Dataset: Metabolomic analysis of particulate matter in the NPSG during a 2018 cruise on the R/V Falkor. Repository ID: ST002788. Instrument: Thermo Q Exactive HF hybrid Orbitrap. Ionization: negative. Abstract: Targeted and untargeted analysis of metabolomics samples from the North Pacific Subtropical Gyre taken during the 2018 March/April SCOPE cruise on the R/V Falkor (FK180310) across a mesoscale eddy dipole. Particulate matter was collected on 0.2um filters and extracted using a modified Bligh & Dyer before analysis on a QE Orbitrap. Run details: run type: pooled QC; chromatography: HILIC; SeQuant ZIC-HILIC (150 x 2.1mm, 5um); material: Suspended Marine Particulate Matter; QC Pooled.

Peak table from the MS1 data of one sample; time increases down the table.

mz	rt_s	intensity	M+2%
61.009	731	1.7e5	-
174.974	731	1.1e5	-
105.935	731	1.1e5	-
237.124	731	8.8e4	-
333.156	731	7.7e4	-
60.957	732	2.3e5	-
157.015	732	1.0e5	-
144.974	732	8.9e4	-
60.870	733	6.2e5	-
63.999	734	1.2e5	-
149.994	734	1.2e5	-
131.035	736	3.8e5	-
157.051	736	3.8e5	-
118.040	736	3.7e5	-
146.071	736	1.9e5	-
206.952	736	1.8e5	-
144.056	736	1.4e5	-
187.097	736	1.1e5	-
61.027	737	2.6e5	-
61.036	737	2.1e5	-
61.009	737	1.8e5	-
213.073	737	9.9e4	-
258.944	737	9.0e4	-
135.982	737	8.2e4	-
133.013	738	2.3e5	-
173.977	739	8.6e4	-
108.019	740	1.6e5	-
121.040	740	1.1e5	-
60.974	742	1.8e5	-
61.003	743	3.0e5	-
61.010	743	1.4e5	-
119.024	743	9.4e4	-
168.004	743	8.2e4	-
114.019	744	1.0e5	-
61.036	744	1.6e5	-
97.040	744	1.4e5	-
149.046	744	1.2e5	-
136.076	744	1.2e5	-
111.019	744	1.1e5	-
61.009	745	1.5e5	-
60.967	747	6.3e5	-
256.947	747	1.7e5	-
155.071	747	8.8e4	-
174.974	748	9.8e4	-
102.988	749	1.9e5	-
149.994	749	1.2e5	-
273.135	749	1.0e5	-
150.958	750	9.9e4	-
171.138	751	9.9e4	-
60.974	752	1.3e5	-
101.034	754	1.3e5	-
82.040	755	3.7e5	-
121.051	755	3.3e5	-
110.035	755	3.2e5	-
147.067	755	2.6e5	-
108.019	755	1.8e5	-
134.071	755	1.6e5	-
172.062	755	1.3e5	-
84.008	755	1.3e5	-
173.082	755	1.3e5	-
202.073	755	1.2e5	-
94.963	755	8.1e4	-
61.027	757	2.3e5	-
227.355	757	1.7e5	-
198.078	758	1.0e5	-
100.039	758	1.0e5	-
60.870	759	6.6e5	-
156.942	759	4.0e5	-
348.870	759	1.7e5	-
122.967	759	1.3e5	-
174.974	759	1.2e5	-
144.974	759	1.0e5	-
61.017	760	4.4e5	-
61.009	760	1.2e5	-
117.091	760	8.3e4	-
213.073	762	1.0e5	-
89.023	762	1.0e5	-
92.959	762	9.9e4	-
201.077	764	1.5e5	-
133.040	764	1.2e5	-
231.087	765	1.3e5	-
146.071	765	1.2e5	-
138.019	765	8.6e4	-
148.051	767	6.4e5	-
81.045	767	5.9e5	-
122.035	767	5.8e5	-
82.029	767	5.8e5	-
105.045	767	5.7e5	-
163.062	767	5.7e5	-
66.009	767	5.6e5	-
120.056	767	5.5e5	-
110.035	767	5.3e5	-
134.035	767	4.8e5	-
82.040	767	4.8e5	-
121.051	767	4.8e5	-
118.040	767	4.7e5	-
123.055	767	4.5e5	-
124.051	767	4.4e5	-
157.051	767	4.3e5	-
171.067	767	4.3e5	-
130.040	767	4.0e5	-
107.024	767	4.0e5	-
111.055	767	3.9e5	-
95.024	767	3.9e5	-
133.051	767	3.8e5	-
159.067	767	3.8e5	-
108.019	767	3.3e5	-
186.078	767	3.0e5	-
97.040	767	2.9e5	-
99.019	767	2.8e5	-
98.024	767	2.7e5	-
121.040	767	2.3e5	-
75.008	767	2.0e5	-
74.024	767	1.9e5	-
187.062	767	1.8e5	-
111.019	767	1.7e5	-
119.024	767	1.7e5	-
160.051	767	1.7e5	-
134.071	767	1.5e5	-
94.004	767	1.5e5	-
174.067	767	1.4e5	-
227.356	768	1.8e5	-
60.870	769	6.2e5	-
560.876	769	1.6e5	-
245.103	769	8.2e4	-
101.023	770	1.3e5	-
149.994	770	1.1e5	-
157.015	770	1.0e5	-
135.944	771	1.8e5	-
367.036	771	1.1e5	-
61.027	772	2.6e5	-
138.066	773	1.5e5	-
149.008	774	1.3e5	-
171.102	774	1.0e5	-
150.959	774	7.7e4	-
61.037	775	1.1e5	-
185.154	775	8.0e4	-
146.035	777	9.9e4	-
190.073	777	7.9e4	-
149.046	778	1.8e5	-
61.009	778	1.8e5	-
90.009	778	1.6e5	-
146.071	778	1.3e5	-
135.055	778	1.1e5	-
133.040	778	1.0e5	-
202.073	778	9.2e4	-
137.035	779	1.1e5	-
173.082	779	9.8e4	-
113.060	779	9.4e4	-
187.097	779	7.7e4	-
144.056	780	1.5e5	-
219.088	781	1.3e5	-
213.073	781	1.1e5	-
171.991	785	2.2e5	-
238.879	785	4.7e5	-
176.932	786	5.4e5	-
120.937	786	3.0e5	-
336.847	787	3.8e5	-
150.066	787	3.4e5	-
82.040	787	3.2e5	-
434.800	789	4.2e5	-
198.927	789	3.3e5	-
60.957	789	3.1e5	-
60.870	790	5.5e5	-
140.976	790	4.9e5	-
65.013	790	4.5e5	-
81.045	790	4.3e5	-
60.947	790	3.7e5	-
548.746	790	2.9e5	-
470.885	790	2.8e5	-
96.888	791	5.2e5	-
414.829	791	4.8e5	-
625.794	791	4.4e5	-
60.974	791	2.1e5	-
96.870	792	6.3e5	-
195.931	792	6.1e5	-
219.175	792	3.8e5	-
61.036	792	3.3e5	-
61.017	793	5.5e5	-
107.944	793	3.7e5	-
100.959	794	5.7e5	-
95.983	794	4.7e5	-
642.820	794	3.9e5	-
512.796	794	3.3e5	-
428.810	794	3.2e5	-
254.894	794	2.6e5	-
510.799	795	4.9e5	-
505.857	795	3.8e5	-
527.826	795	2.8e5	-
81.952	795	6.7e5	-
95.951	795	6.0e5	-
178.912	796	2.9e5	-
336.859	797	6.3e5	-
60.870	797	5.7e5	-
97.029	798	5.0e5	-
390.863	798	3.1e5	-
61.027	798	3.1e5	-
97.030	799	3.9e5	-
198.918	799	3.7e5	-
413.833	799	3.1e5	-
317.861	800	6.5e5	-
97.009	800	6.4e5	-
227.357	800	5.1e5	-
134.035	801	3.7e5	-
144.056	801	2.5e5	-
336.834	802	4.3e5	-
68.013	803	6.0e5	-
92.024	803	5.8e5	-
131.035	803	5.4e5	-
120.056	803	5.4e5	-
105.045	803	5.3e5	-
148.051	803	5.2e5	-
123.055	803	4.7e5	-
171.067	803	4.0e5	-
189.078	803	3.2e5	-
86.024	803	2.8e5	-
162.067	803	2.7e5	-
84.008	803	2.4e5	-
283.265	804	3.2e5	-
159.066	805	3.9e5	-
121.051	806	3.5e5	-
133.051	806	3.4e5	-
80.964	807	4.6e5	-
175.062	807	2.4e5	-
61.009	807	1.9e5	-
108.019	808	3.2e5	-
219.893	810	2.0e5	-
262.903	811	1.7e5	-
238.879	812	4.8e5	-
258.874	812	2.1e5	-
60.974	812	2.0e5	-
254.894	812	1.9e5	-
121.028	812	1.8e5	-
61.002	813	6.5e5	-
272.855	813	2.0e5	-
65.013	816	4.9e5	-
136.051	816	4.0e5	-
66.009	816	3.0e5	-
87.044	816	2.7e5	-
147.067	816	2.4e5	-
121.040	816	2.1e5	-
144.056	816	1.7e5	-
256.877	816	4.3e5	-
339.905	816	3.3e5	-
274.888	816	2.1e5	-
154.905	816	1.8e5	-
129.018	816	1.3e5	-
157.123	817	2.5e5	-
120.937	819	2.1e5	-
147.029	821	1.7e5	-
273.135	822	1.0e5	-
60.870	824	6.9e5	-
210.908	824	2.6e5	-
199.170	824	2.2e5	-
138.066	824	1.8e5	-
129.018	824	1.5e5	-
258.874	824	1.3e5	-
161.045	824	1.2e5	-
176.932	825	5.5e5	-
249.970	825	2.0e5	-
60.957	825	1.5e5	-
289.130	825	1.4e5	-
108.019	826	2.1e5	-
60.974	826	2.0e5	-
158.934	826	1.7e5	-
98.966	826	1.4e5	-
60.979	828	1.9e5	-
196.885	828	1.7e5	-
85.028	828	1.3e5	-
117.018	828	1.3e5	-
358.816	828	7.8e4	-
114.935	829	2.5e5	-
189.077	829	2.3e5	-
187.062	829	2.1e5	-
93.008	829	1.7e5	-
146.071	829	1.7e5	-
137.035	829	1.6e5	-
157.015	829	9.8e4	-
65.997	830	2.2e5	-
97.040	830	1.3e5	-
227.359	831	1.8e5	-
196.927	831	1.2e5	-
88.987	832	2.6e5	-
105.959	833	1.8e5	-
61.009	833	1.8e5	-
92.959	834	1.2e5	-
234.923	834	1.1e5	-
95.979	835	1.7e5	-
213.149	835	1.5e5	-
185.082	837	1.6e5	-
141.965	837	8.6e4	-
148.051	837	6.3e5	-
66.009	837	6.2e5	-
92.024	837	6.1e5	-
136.051	837	5.8e5	-
122.035	837	5.6e5	-
131.035	837	5.5e5	-
82.029	837	5.4e5	-
134.035	837	5.4e5	-
120.056	837	5.4e5	-
163.062	837	5.2e5	-
118.040	837	4.9e5	-
105.045	837	4.8e5	-
130.040	837	4.3e5	-
171.067	837	3.5e5	-
110.035	837	3.3e5	-
157.051	837	3.2e5	-
90.009	837	3.1e5	-
175.062	837	2.9e5	-
111.055	837	2.5e5	-
162.067	837	2.2e5	-
61.027	837	2.2e5	-
149.046	837	2.2e5	-
119.024	837	1.9e5	-
173.082	837	1.4e5	-
166.062	837	1.4e5	-
160.051	837	1.3e5	-
161.045	837	1.2e5	-
133.040	837	1.2e5	-
101.023	837	1.1e5	-
273.135	838	9.5e4	-
189.040	838	8.2e4	-
150.959	838	7.7e4	-
98.966	841	2.1e5	-
94.963	841	1.1e5	-
346.872	841	1.0e5	-
100.984	842	4.8e5	-
213.073	842	9.4e4	-
76.969	843	2.9e5	-
171.102	843	1.0e5	-
65.013	844	4.2e5	-
148.051	844	4.2e5	-
146.035	844	8.2e4	-
100.039	844	7.8e4	-
61.009	845	1.7e5	-
89.023	845	1.1e5	-
61.027	846	2.3e5	-
143.070	847	1.3e5	-
187.097	847	8.6e4	-
60.870	848	5.5e5	-
227.355	850	1.7e5	-
273.135	850	1.3e5	-
160.051	850	1.2e5	-
231.087	850	7.9e4	-
60.976	852	1.0e5	-
78.918	853	1.7e5	-
60.870	854	5.0e5	-
116.927	854	3.3e5	-
114.935	855	2.9e5	-
108.056	855	1.1e5	-
348.870	855	1.0e5	-
166.062	855	8.6e4	-
164.082	856	8.8e4	-
149.994	856	8.5e4	-
150.030	856	8.1e4	-
213.073	856	7.9e4	-
135.970	857	2.3e5	-
227.358	857	2.1e5	-
152.046	857	1.1e5	-
92.024	858	6.0e5	-
120.056	858	5.8e5	-
148.051	858	5.5e5	-
136.051	858	5.4e5	-
131.035	858	5.2e5	-
118.040	858	4.3e5	-
150.066	858	3.9e5	-
66.009	858	3.8e5	-
90.009	858	3.2e5	-
108.019	858	3.1e5	-
159.067	858	3.1e5	-
144.056	858	2.2e5	-
160.051	858	1.7e5	-
116.024	858	1.5e5	-
164.046	858	1.5e5	-
99.019	858	1.5e5	-
202.073	858	1.5e5	-
114.019	858	1.4e5	-
119.024	858	1.4e5	-
190.073	858	1.4e5	-
133.040	858	1.1e5	-
171.138	858	9.4e4	-
135.056	858	7.9e4	-
205.072	859	2.1e5	-
69.008	859	1.3e5	-
60.870	860	5.5e5	-
61.002	860	3.9e5	-
92.959	860	8.0e4	-
61.027	861	3.2e5	-
117.018	861	1.2e5	-
60.957	862	2.5e5	-
60.974	862	1.6e5	-
185.082	863	1.7e5	-
166.054	863	1.0e5	-
96.976	863	8.3e4	-
60.981	864	4.0e5	-
122.966	864	9.8e4	-
61.017	865	1.2e5	-
140.965	866	5.7e5	-
346.872	866	1.1e5	-
240.871	867	1.0e5	-
